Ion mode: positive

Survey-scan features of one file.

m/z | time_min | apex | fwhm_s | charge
372.122 | 1.97 | 2.5e2 | 4 | -
121.069 | 2.00 | 2.8e2 | 3 | 1
132.104 | 2.05 | 3.8e2 | 3 | 1
538.130 | 2.29 | 8.8e2 | 3 | 1
146.067 | 2.36 | 3.4e2 | 4 | 1
226.077 | 2.39 | 5.2e2 | 4 | 1
210.081 | 2.41 | 3.4e2 | 3 | -
120.083 | 2.55 | 4.9e2 | 3 | 1
400.151 | 2.82 | 2.4e2 | 2 | -
238.099 | 2.82 | 2.2e2 | 3 | 1
342.108 | 3.05 | 8.9e2 | 3 | 1
536.133 | 3.05 | 5.7e2 | 3 | -
324.099 | 3.05 | 4.7e2 | 4 | 1
395.022 | 3.05 | 3.8e2 | 4 | 1
763.158 | 3.05 | 3.6e2 | 3 | -
180.056 | 3.06 | 7.9e2 | 3 | 1
324.101 | 3.06 | 4.8e2 | 5 | 1
162.046 | 3.06 | 3.6e2 | 3 | 1
475.984 | 3.06 | 3.4e2 | 4 | 1
132.052 | 3.06 | 2.9e2 | 3 | -
446.023 | 3.06 | 2.5e2 | 3 | -
392.153 | 3.11 | 2.3e2 | 3 | -
188.076 | 3.22 | 3.4e2 | 3 | 1
207.062 | 3.32 | 1.0e3 | 4 | -
502.992 | 3.32 | 3.0e2 | 4 | -
817.173 | 3.32 | 2.8e2 | 3 | -
422.029 | 3.32 | 2.2e2 | 4 | -
369.116 | 3.33 | 8.6e2 | 3 | 1
862.221 | 3.33 | 5.9e2 | 3 | 1
130.069 | 3.33 | 4.3e2 | 4 | 1
498.173 | 3.33 | 2.2e2 | 2 | 1
414.164 | 3.34 | 1.4e3 | 3 | 1
252.113 | 3.34 | 1.2e3 | 3 | 1
548.039 | 3.34 | 2.3e2 | 3 | 1
225.082 | 3.42 | 2.2e2 | 3 | -
277.172 | 3.61 | 2.1e2 | 3 | -
741.226 | 3.73 | 2.6e3 | 3 | 1
595.168 | 3.73 | 6.1e2 | 2 | 1
433.118 | 3.73 | 4.4e2 | 3 | -
441.054 | 3.81 | 3.0e2 | 5 | -
